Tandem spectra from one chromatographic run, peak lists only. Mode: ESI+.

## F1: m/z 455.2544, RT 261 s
# dominant, >50%
267.120 / 211.093
# intermediate, 15-50%
245.137 / 171.101 / 268.127
# minor, <15%
212.099 / 97.101 / 285.130 / 125.097 / 453.209

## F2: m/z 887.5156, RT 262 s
# dominant, >50%
455.224
# intermediate, 15-50%
456.226
# minor, <15%
267.118 / 211.094 / 457.227 / 245.137 / 171.100 / 453.210 / 131.084 / 246.143

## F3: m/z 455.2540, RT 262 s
# dominant, >50%
267.122 / 211.091
# intermediate, 15-50%
171.105 / 245.136 / 107.048 / 97.067 / 131.081 / 241.071 / 453.279 / 119.083

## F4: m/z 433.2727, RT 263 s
# dominant, >50%
227.128
# intermediate, 15-50%
245.139 / 171.102 / 125.096
# minor, <15%
97.102 / 228.132 / 107.086 / 415.230 / 189.112 / 246.143

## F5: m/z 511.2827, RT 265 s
# dominant, >50%
267.121 / 509.303 / 323.144
# intermediate, 15-50%
509.271 / 441.215 / 105.068 / 159.117 / 163.112 / 295.143 / 183.132

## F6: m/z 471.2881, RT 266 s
# dominant, >50%
111.043 / 157.090 / 227.129 / 469.249 / 209.117 / 469.283 / 467.249 / 293.201 / 188.082 / 190.162

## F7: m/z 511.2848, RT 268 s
# dominant, >50%
509.257 / 159.119 / 193.121 / 161.098 / 131.085 / 509.291 / 349.166 / 191.140
# intermediate, 15-50%
161.132 / 263.165

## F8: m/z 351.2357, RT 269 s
# dominant, >50%
349.198 / 125.104 / 218.253
# intermediate, 15-50%
117.072 / 185.091 / 178.134 / 333.204 / 108.993 / 150.130 / 307.187

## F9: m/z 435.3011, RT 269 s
# dominant, >50%
433.256
# intermediate, 15-50%
417.261 / 389.227 / 433.220 / 209.113 / 277.146 / 419.241 / 203.136 / 171.098 / 292.203

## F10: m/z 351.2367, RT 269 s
# dominant, >50%
349.191 / 147.119 / 333.199
# intermediate, 15-50%
109.103 / 305.704 / 173.093 / 191.049 / 267.151 / 145.062 / 180.162

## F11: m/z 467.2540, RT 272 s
# dominant, >50%
281.133 / 465.249 / 267.127 / 465.285 / 247.135
# intermediate, 15-50%
157.097 / 225.104 / 227.127 / 107.085 / 305.190

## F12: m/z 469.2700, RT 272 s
# dominant, >50%
467.229 / 267.127 / 171.100 / 467.264 / 281.137 / 225.111 / 259.153 / 467.253 / 163.107 / 177.095

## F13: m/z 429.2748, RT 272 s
# dominant, >50%
427.236 / 91.055 / 110.075 / 149.055 / 227.128 / 171.100 / 102.041 / 121.102 / 209.123 / 157.098

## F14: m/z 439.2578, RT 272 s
# dominant, >50%
436.274 / 437.267
# intermediate, 15-50%
437.256 / 437.241 / 91.052 / 195.095 / 179.088 / 117.071 / 253.141 / 165.087

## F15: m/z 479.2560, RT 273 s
# dominant, >50%
477.248 / 477.281 / 123.081 / 305.133
# intermediate, 15-50%
119.085 / 125.062 / 109.102 / 167.093 / 189.123 / 420.249

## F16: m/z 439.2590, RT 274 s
# dominant, >50%
436.276
# intermediate, 15-50%
437.234 / 107.087 / 210.081 / 437.279 / 103.056 / 161.095 / 377.220 / 419.275 / 95.094

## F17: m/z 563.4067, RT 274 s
# dominant, >50%
561.339
# intermediate, 15-50%
249.145 / 333.204 / 547.360 / 379.206 / 543.299 / 251.121 / 337.211 / 447.267 / 377.235

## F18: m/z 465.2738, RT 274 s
# dominant, >50%
463.272
# intermediate, 15-50%
463.230 / 105.072 / 171.109 / 249.107 / 462.289 / 248.080 / 46.934 / 119.085 / 403.217

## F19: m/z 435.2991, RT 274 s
# dominant, >50%
433.249
# intermediate, 15-50%
417.258 / 335.186 / 319.187 / 417.323 / 227.122 / 191.102 / 209.048 / 253.079 / 291.150

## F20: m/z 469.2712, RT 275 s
# dominant, >50%
467.260 / 107.083 / 164.114 / 289.138 / 280.157 / 207.105 / 105.075 / 333.170 / 54.944 / 291.214

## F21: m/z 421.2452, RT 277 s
# dominant, >50%
419.238
# intermediate, 15-50%
233.113 / 211.092 / 273.178 / 375.213
# minor, <15%
230.060 / 375.916 / 151.114 / 275.115 / 321.167

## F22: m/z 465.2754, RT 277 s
# dominant, >50%
463.268 / 463.315
# intermediate, 15-50%
463.226 / 462.260 / 351.213 / 172.082 / 445.243 / 209.111 / 163.116 / 131.088

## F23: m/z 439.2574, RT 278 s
# dominant, >50%
436.275
# intermediate, 15-50%
437.283 / 195.105 / 213.126 / 227.113 / 149.061 / 163.107 / 117.068 / 119.085 / 251.125

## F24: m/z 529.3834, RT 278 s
# dominant, >50%
527.299 / 391.212 / 313.158 / 123.078 / 223.074 / 95.048 / 149.096 / 277.219 / 331.154 / 263.187

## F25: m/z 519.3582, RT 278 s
# dominant, >50%
517.307
# intermediate, 15-50%
363.219 / 503.326 / 261.157 / 333.165 / 249.154 / 171.099 / 335.185 / 107.087 / 105.069

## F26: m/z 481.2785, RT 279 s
# dominant, >50%
105.069 / 479.294 / 437.260 / 237.161 / 438.253 / 139.077 / 149.094 / 200.123 / 249.149 / 293.136

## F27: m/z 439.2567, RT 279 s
# dominant, >50%
437.264 / 436.274 / 195.093 / 199.117 / 269.075 / 211.097
# intermediate, 15-50%
267.114 / 419.248 / 259.129 / 437.204

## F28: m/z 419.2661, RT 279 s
# dominant, >50%
417.220 / 417.255 / 227.125
# intermediate, 15-50%
233.114 / 135.080 / 373.238 / 211.096 / 279.161 / 399.244 / 229.130

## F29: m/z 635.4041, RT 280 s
# dominant, >50%
633.355
# intermediate, 15-50%
335.187 / 419.231 / 105.070 / 519.323 / 347.224 / 353.227 / 125.095 / 121.106 / 107.086

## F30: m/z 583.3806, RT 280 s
# dominant, >50%
581.323 / 580.349 / 581.365
# intermediate, 15-50%
133.102 / 211.096 / 277.183 / 411.206 / 523.214 / 125.093 / 109.066

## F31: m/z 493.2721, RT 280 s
# dominant, >50%
249.110
# intermediate, 15-50%
305.135 / 491.299 / 250.116 / 490.301
# minor, <15%
99.042 / 135.114 / 171.105 / 246.144 / 229.119

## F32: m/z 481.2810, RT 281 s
# dominant, >50%
479.263 / 479.307 / 117.070 / 478.258 / 363.232 / 217.164
# intermediate, 15-50%
241.116 / 107.084 / 437.249 / 171.105

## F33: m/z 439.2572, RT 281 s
# dominant, >50%
436.279 / 437.245 / 267.116 / 139.045
# intermediate, 15-50%
145.105 / 111.083 / 419.241 / 163.085 / 173.056 / 95.087

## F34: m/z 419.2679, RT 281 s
# dominant, >50%
417.225 / 417.260
# intermediate, 15-50%
229.144 / 107.083 / 233.108 / 391.119 / 185.072 / 245.133 / 227.131 / 145.086

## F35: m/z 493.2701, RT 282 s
# dominant, >50%
249.109 / 491.296 / 491.260 / 305.138
# intermediate, 15-50%
119.084 / 306.138 / 175.109 / 269.196 / 475.221 / 163.075

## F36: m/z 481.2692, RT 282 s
# dominant, >50%
479.269 / 151.075 / 281.130 / 155.088 / 195.121 / 149.096
# intermediate, 15-50%
193.122 / 109.018 / 173.133 / 72.904

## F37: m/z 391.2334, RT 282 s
# dominant, >50%
391.238
# intermediate, 15-50%
341.172 / 357.216 / 130.077 / 375.220 / 161.030 / 285.179 / 261.111 / 163.116 / 253.114

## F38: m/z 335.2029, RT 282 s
# dominant, >50%
133.070 / 135.045 / 333.658 / 218.124 / 273.168 / 278.117 / 158.111 / 169.103 / 177.175 / 172.079

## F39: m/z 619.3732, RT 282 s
# dominant, >50%
619.378
# intermediate, 15-50%
617.360 / 335.184 / 227.127 / 333.191 / 501.282
# minor, <15%
145.101 / 105.069 / 177.090 / 136.094

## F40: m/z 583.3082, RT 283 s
# dominant, >50%
581.341 / 580.355
# intermediate, 15-50%
128.061 / 126.099 / 125.096 / 166.096 / 409.177 / 278.187 / 339.153 / 266.154

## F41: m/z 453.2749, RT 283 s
# dominant, >50%
451.267
# intermediate, 15-50%
209.117 / 121.065 / 181.057 / 393.230 / 145.100 / 163.113 / 391.234 / 133.068 / 227.134

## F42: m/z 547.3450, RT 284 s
# dominant, >50%
545.345 / 227.131 / 245.139 / 171.103 / 335.183 / 107.087 / 333.169 / 135.081 / 125.096
# intermediate, 15-50%
217.104

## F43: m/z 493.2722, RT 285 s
# dominant, >50%
249.110 / 121.064 / 187.149 / 305.133 / 351.221 / 491.262 / 262.117 / 227.128
# intermediate, 15-50%
277.172 / 123.082

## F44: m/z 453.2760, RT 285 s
# dominant, >50%
451.267
# intermediate, 15-50%
163.112 / 107.051 / 119.084 / 227.056 / 165.090 / 171.100 / 450.269 / 229.089 / 91.051

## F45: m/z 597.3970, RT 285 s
# dominant, >50%
595.342 / 409.257 / 353.232
# intermediate, 15-50%
149.098 / 351.208 / 455.214 / 577.327 / 133.106 / 410.252 / 109.066

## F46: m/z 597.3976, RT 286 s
# dominant, >50%
595.339
# intermediate, 15-50%
409.243 / 205.121 / 173.098 / 109.099 / 137.061 / 97.101 / 177.127 / 195.055 / 263.134

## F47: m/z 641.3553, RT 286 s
# dominant, >50%
639.306
# intermediate, 15-50%
125.097 / 171.102 / 211.096 / 225.070 / 453.213 / 467.226 / 163.075 / 437.221 / 227.129

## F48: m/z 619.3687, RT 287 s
# dominant, >50%
227.127 / 619.375 / 617.350
# intermediate, 15-50%
171.101 / 125.095 / 333.209 / 139.074 / 145.104 / 119.087 / 228.131

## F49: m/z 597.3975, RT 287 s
# dominant, >50%
595.343
# intermediate, 15-50%
123.080 / 579.362 / 409.249 / 151.077 / 409.217 / 197.086 / 379.205 / 135.079 / 594.322

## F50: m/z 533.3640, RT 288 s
# dominant, >50%
531.292 / 213.112 / 533.370 / 417.226 / 227.125 / 161.133
# intermediate, 15-50%
515.299 / 518.318 / 245.135 / 266.138

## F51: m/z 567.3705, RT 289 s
# dominant, >50%
565.367 / 564.354
# intermediate, 15-50%
523.347 / 565.296 / 524.347 / 249.111
# minor, <15%
271.159 / 163.112 / 121.098 / 125.099

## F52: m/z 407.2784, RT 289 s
# dominant, >50%
121.040 / 389.244
# intermediate, 15-50%
93.045 / 121.061 / 122.042 / 223.130 / 390.251 / 159.128 / 371.235
# minor, <15%
349.211

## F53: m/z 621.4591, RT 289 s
# dominant, >50%
619.380
# intermediate, 15-50%
121.101 / 351.221 / 179.112 / 561.315
# minor, <15%
335.215 / 163.111 / 259.162 / 107.083 / 193.121

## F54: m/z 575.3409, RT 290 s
# dominant, >50%
227.128 / 125.096 / 171.101
# intermediate, 15-50%
351.173 / 139.077 / 575.345 / 228.132 / 107.085 / 125.060 / 387.196

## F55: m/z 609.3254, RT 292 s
# dominant, >50%
209.076 / 607.352
# intermediate, 15-50%
423.194 / 435.197 / 123.082 / 125.096 / 184.076 / 606.400 / 147.122 / 249.107

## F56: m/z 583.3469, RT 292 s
# dominant, >50%
581.326 / 395.201
# intermediate, 15-50%
171.099 / 423.198 / 409.219 / 437.216 / 227.126 / 125.095 / 211.093 / 401.220

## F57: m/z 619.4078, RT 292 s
# dominant, >50%
617.362 / 245.134 / 171.104 / 153.089 / 227.128 / 111.045 / 201.112 / 125.097 / 133.102 / 169.125

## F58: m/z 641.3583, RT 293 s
# dominant, >50%
639.343 / 139.075 / 163.113 / 339.181 / 227.131 / 439.235
# intermediate, 15-50%
638.389 / 167.109 / 309.190 / 441.219

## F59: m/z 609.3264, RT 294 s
# dominant, >50%
607.365 / 209.116 / 607.315 / 119.084 / 333.202
# intermediate, 15-50%
421.217 / 421.182 / 337.192 / 227.127 / 606.356

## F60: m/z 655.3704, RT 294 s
# dominant, >50%
653.361 / 652.361 / 467.223
# intermediate, 15-50%
593.332 / 451.245 / 125.096 / 455.221 / 227.126 / 452.254 / 211.093

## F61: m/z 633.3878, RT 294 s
# dominant, >50%
227.128 / 171.101
# intermediate, 15-50%
125.095 / 631.346 / 445.240 / 446.247 / 399.237 / 107.085 / 321.162 / 191.109

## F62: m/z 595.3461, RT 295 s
# dominant, >50%
593.317 / 209.080 / 593.349 / 407.202 / 435.195 / 265.138
# intermediate, 15-50%
409.222 / 407.244 / 210.081 / 211.096

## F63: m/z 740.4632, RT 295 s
# dominant, >50%
539.296 / 737.448
# intermediate, 15-50%
173.095 / 737.359 / 737.407 / 582.305 / 540.299 / 123.073 / 223.093 / 411.241

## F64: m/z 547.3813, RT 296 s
# dominant, >50%
171.101 / 125.096 / 545.348
# intermediate, 15-50%
227.126 / 369.229 / 387.237 / 153.090 / 245.140 / 217.143 / 529.329

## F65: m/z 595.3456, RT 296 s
# dominant, >50%
209.078 / 593.330 / 409.221
# intermediate, 15-50%
592.352 / 379.210 / 163.116 / 199.061 / 435.268 / 351.189 / 123.081

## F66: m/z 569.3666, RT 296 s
# dominant, >50%
409.218 / 567.345 / 567.296 / 381.225
# intermediate, 15-50%
229.143 / 125.097 / 107.084 / 241.146 / 107.049 / 169.122

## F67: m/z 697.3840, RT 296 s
# dominant, >50%
695.429 / 695.377 / 509.242 / 171.101 / 495.273 / 353.186 / 538.279 / 367.209 / 184.073 / 369.219

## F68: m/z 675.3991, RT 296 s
# dominant, >50%
171.100 / 227.127 / 487.252
# intermediate, 15-50%
469.247 / 673.376 / 125.095 / 672.356 / 184.074 / 351.168 / 373.187

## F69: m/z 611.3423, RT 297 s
# dominant, >50%
423.199 / 437.212 / 211.095
# intermediate, 15-50%
424.203 / 197.078 / 125.097 / 227.128 / 401.218
# minor, <15%
135.083 / 438.216

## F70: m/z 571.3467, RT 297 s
# dominant, >50%
569.328 / 227.127
# intermediate, 15-50%
211.095 / 171.104 / 125.096 / 97.103 / 211.134 / 153.091 / 111.078 / 125.063

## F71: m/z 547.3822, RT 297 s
# dominant, >50%
545.342 / 227.129 / 545.398
# intermediate, 15-50%
125.094 / 245.141 / 107.088 / 544.329 / 171.105 / 249.149 / 527.318

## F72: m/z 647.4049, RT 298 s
# dominant, >50%
227.130
# intermediate, 15-50%
171.102 / 645.378 / 125.097 / 107.084 / 153.094 / 245.136 / 213.115 / 457.239 / 609.324

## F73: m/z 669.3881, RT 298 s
# dominant, >50%
667.338
# intermediate, 15-50%
437.217 / 123.080 / 163.113 / 153.095 / 207.098 / 520.255 / 650.319 / 651.336 / 267.115

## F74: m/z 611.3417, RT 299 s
# dominant, >50%
423.201 / 437.216 / 211.095
# intermediate, 15-50%
424.198 / 227.129 / 609.321 / 171.104 / 197.079 / 438.223 / 439.225

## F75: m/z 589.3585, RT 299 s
# dominant, >50%
227.129 / 171.101 / 401.215
# intermediate, 15-50%
383.208 / 228.134 / 157.087 / 213.113 / 125.097 / 245.141 / 153.092

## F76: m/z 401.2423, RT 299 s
# dominant, >50%
111.044 / 201.113 / 101.060 / 183.101
# intermediate, 15-50%
129.055 / 202.116
# minor, <15%
112.048 / 165.093 / 184.105 / 399.279

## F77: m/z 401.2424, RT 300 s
# dominant, >50%
111.045 / 201.112
# intermediate, 15-50%
129.055 / 183.100 / 101.060 / 147.081 / 145.098
# minor, <15%
202.117 / 153.091 / 167.101

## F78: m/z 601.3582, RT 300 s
# dominant, >50%
227.128 / 598.326 / 413.217 / 125.095
# intermediate, 15-50%
599.331 / 171.100 / 123.081 / 153.092 / 397.220 / 395.201

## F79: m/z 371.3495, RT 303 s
# dominant, >50%
268.264
# intermediate, 15-50%
356.212 / 269.266
# minor, <15%
357.214 / 340.180 / 211.204 / 358.225 / 109.099 / 313.167 / 342.200

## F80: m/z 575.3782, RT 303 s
# dominant, >50%
227.128 / 171.101
# intermediate, 15-50%
245.137 / 125.097 / 228.130 / 153.091 / 415.229 / 369.227 / 539.316 / 97.100

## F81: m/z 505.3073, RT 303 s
# dominant, >50%
317.171 / 503.296
# intermediate, 15-50%
318.176
# minor, <15%
363.214 / 251.128 / 105.074 / 153.092 / 289.146 / 235.091 / 459.297

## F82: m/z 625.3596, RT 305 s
# dominant, >50%
437.214
# intermediate, 15-50%
211.094 / 438.217 / 227.126 / 125.096
# minor, <15%
171.101 / 415.233 / 439.224 / 97.101 / 228.133

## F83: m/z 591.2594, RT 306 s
# dominant, >50%
137.059 / 589.335
# intermediate, 15-50%
205.048 / 175.075 / 245.139 / 203.106 / 189.090 / 105.068 / 161.057 / 247.057

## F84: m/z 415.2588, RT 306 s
# dominant, >50%
181.084 / 171.103 / 179.104 / 231.137 / 413.288 / 179.072 / 107.086 / 233.164 / 95.090 / 131.047

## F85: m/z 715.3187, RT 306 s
# dominant, >50%
177.054 / 145.028
# intermediate, 15-50%
137.059
# minor, <15%
117.032 / 178.057 / 203.107 / 189.091 / 146.033 / 125.096 / 713.390

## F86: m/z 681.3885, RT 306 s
# dominant, >50%
227.128 / 679.392 / 493.236 / 679.447 / 437.212 / 267.122 / 679.382 / 679.434 / 184.070 / 677.372

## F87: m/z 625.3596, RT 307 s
# dominant, >50%
437.215
# intermediate, 15-50%
211.093 / 227.129 / 125.096 / 438.219
# minor, <15%
415.231 / 107.085 / 171.100 / 212.097 / 623.333

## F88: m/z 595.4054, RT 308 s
# dominant, >50%
551.375
# intermediate, 15-50%
552.381 / 593.331 / 451.288
# minor, <15%
309.179 / 452.295 / 409.259 / 391.256 / 553.383 / 353.194

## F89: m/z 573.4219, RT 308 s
# dominant, >50%
287.197 / 143.118
# intermediate, 15-50%
261.219 / 288.199 / 243.206 / 171.100 / 187.109 / 369.218 / 227.126
# minor, <15%
245.144

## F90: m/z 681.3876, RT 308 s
# dominant, >50%
493.240 / 184.073 / 679.401 / 267.120 / 437.210
# intermediate, 15-50%
227.129 / 679.331 / 211.092 / 439.232 / 171.099

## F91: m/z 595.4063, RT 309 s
# dominant, >50%
551.376
# intermediate, 15-50%
353.191 / 593.326 / 593.350 / 552.381 / 137.063 / 409.215 / 425.306 / 409.266 / 145.098

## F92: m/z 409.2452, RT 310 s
# dominant, >50%
353.199 / 109.103 / 147.119 / 407.244 / 253.189 / 219.149 / 159.117 / 135.079 / 109.064 / 257.913

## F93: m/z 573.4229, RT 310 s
# dominant, >50%
287.193 / 227.128 / 369.223 / 171.100 / 143.118
# intermediate, 15-50%
245.139 / 557.320 / 553.300 / 125.095 / 109.099

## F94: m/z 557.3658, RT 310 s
# dominant, >50%
189.127 / 293.173 / 554.338 / 555.303 / 293.222 / 227.126 / 171.099 / 331.192 / 503.295 / 143.083

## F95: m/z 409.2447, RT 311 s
# dominant, >50%
95.082 / 163.072 / 407.245 / 147.122 / 165.092 / 293.162 / 219.824 / 356.183 / 133.099 / 407.215

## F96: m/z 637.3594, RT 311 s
# dominant, >50%
635.359 / 449.211 / 133.102 / 321.206 / 634.373 / 581.259 / 437.213 / 439.224 / 397.220
# intermediate, 15-50%
195.103

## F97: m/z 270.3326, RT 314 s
# dominant, >50%
158.190
# intermediate, 15-50%
156.177
# minor, <15%
107.085 / 172.014 / 137.028 / 77.020 / 142.867 / 155.105 / 170.113 / 101.023

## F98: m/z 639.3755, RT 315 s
# dominant, >50%
637.351 / 451.231 / 211.096 / 121.102 / 452.231 / 227.128 / 438.215 / 147.118 / 437.207 / 163.111

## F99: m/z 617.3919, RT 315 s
# dominant, >50%
227.126 / 171.101 / 125.096
# intermediate, 15-50%
185.118 / 429.246 / 241.144 / 599.345 / 397.223 / 411.234 / 151.112

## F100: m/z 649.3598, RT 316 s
# dominant, >50%
249.109 / 647.348 / 647.397
# intermediate, 15-50%
462.218 / 337.239 / 409.266 / 365.192 / 267.155 / 463.245 / 631.386

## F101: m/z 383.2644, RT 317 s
# dominant, >50%
165.090
# intermediate, 15-50%
263.193 / 109.030 / 166.094 / 381.255 / 193.128 / 227.104 / 107.086 / 151.076 / 93.042

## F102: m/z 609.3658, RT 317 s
# dominant, >50%
607.342 / 121.100 / 421.222 / 435.228 / 209.112 / 605.380 / 163.075
# intermediate, 15-50%
107.085 / 163.114 / 137.095

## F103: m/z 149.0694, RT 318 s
# dominant, >50%
105.033
# intermediate, 15-50%
106.035
# minor, <15%
117.066 / 103.905

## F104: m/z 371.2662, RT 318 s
# dominant, >50%
149.060
# intermediate, 15-50%
105.033 / 181.121
# minor, <15%
144.029 / 100.086 / 109.039 / 165.019 / 196.126 / 211.146 / 336.209

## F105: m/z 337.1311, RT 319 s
# dominant, >50%
160.992 / 105.034
# intermediate, 15-50%
149.055 / 95.050 / 290.174 / 161.995 / 149.026 / 179.006 / 237.190 / 186.139

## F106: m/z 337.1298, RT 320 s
# dominant, >50%
105.033 / 149.060 / 121.067 / 133.989
# intermediate, 15-50%
123.040 / 151.062 / 162.091 / 160.113 / 105.066 / 162.028

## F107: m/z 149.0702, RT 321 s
# dominant, >50%
105.032
# intermediate, 15-50%
105.050 / 106.039
# minor, <15%
56.889 / 131.045 / 57.002 / 66.970 / 120.076

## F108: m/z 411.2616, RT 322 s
# dominant, >50%
247.160 / 195.119 / 409.219 / 273.148 / 313.330 / 317.144 / 162.106 / 205.118 / 183.075 / 119.093

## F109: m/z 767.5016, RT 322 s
# dominant, >50%
579.349 / 437.214 / 211.093 / 765.436 / 353.228 / 171.100 / 411.233
# intermediate, 15-50%
561.337 / 438.214 / 763.449

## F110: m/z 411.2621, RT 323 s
# dominant, >50%
175.031 / 118.079 / 263.064 / 297.224 / 150.047 / 216.189 / 71.970 / 107.052 / 189.102 / 409.248

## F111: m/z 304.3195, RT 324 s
# dominant, >50%
212.237 / 91.054
# intermediate, 15-50%
213.241
# minor, <15%
143.083 / 167.035 / 232.103 / 160.085 / 90.974 / 159.042 / 233.088

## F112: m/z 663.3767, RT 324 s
# dominant, >50%
249.110 / 475.232
# intermediate, 15-50%
125.097 / 437.212 / 661.398 / 211.098 / 250.115 / 438.219 / 227.129 / 661.346

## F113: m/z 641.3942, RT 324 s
# dominant, >50%
227.128 / 397.223 / 329.171 / 453.247 / 171.104
# intermediate, 15-50%
209.116 / 163.112 / 639.375 / 135.118 / 125.097

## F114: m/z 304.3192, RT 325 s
# dominant, >50%
212.239
# intermediate, 15-50%
91.054 / 133.102 / 213.238 / 161.108 / 289.131 / 95.051 / 211.204 / 184.083 / 154.069

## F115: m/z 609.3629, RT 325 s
# dominant, >50%
607.355 / 421.219 / 211.095 / 437.212 / 339.253 / 337.107 / 109.099 / 449.249 / 135.084
# intermediate, 15-50%
167.106

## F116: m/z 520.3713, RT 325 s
# dominant, >50%
184.074
# intermediate, 15-50%
125.001 / 104.107
# minor, <15%
517.309 / 98.982 / 258.110 / 518.321 / 185.078 / 337.270 / 166.061

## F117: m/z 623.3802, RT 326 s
# dominant, >50%
435.235 / 621.390 / 621.359
# intermediate, 15-50%
437.212 / 620.383 / 620.305 / 337.107 / 211.095 / 227.127 / 133.099

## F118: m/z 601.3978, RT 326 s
# dominant, >50%
227.129 / 171.100 / 599.346 / 337.105
# intermediate, 15-50%
107.082 / 413.250 / 583.344 / 415.238 / 397.224 / 125.094

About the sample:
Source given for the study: LapTop
Mass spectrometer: maXis
Study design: 47 runs from 96-well plate positions, measured on a maXis instrument.
Data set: LapTop v2
Accession: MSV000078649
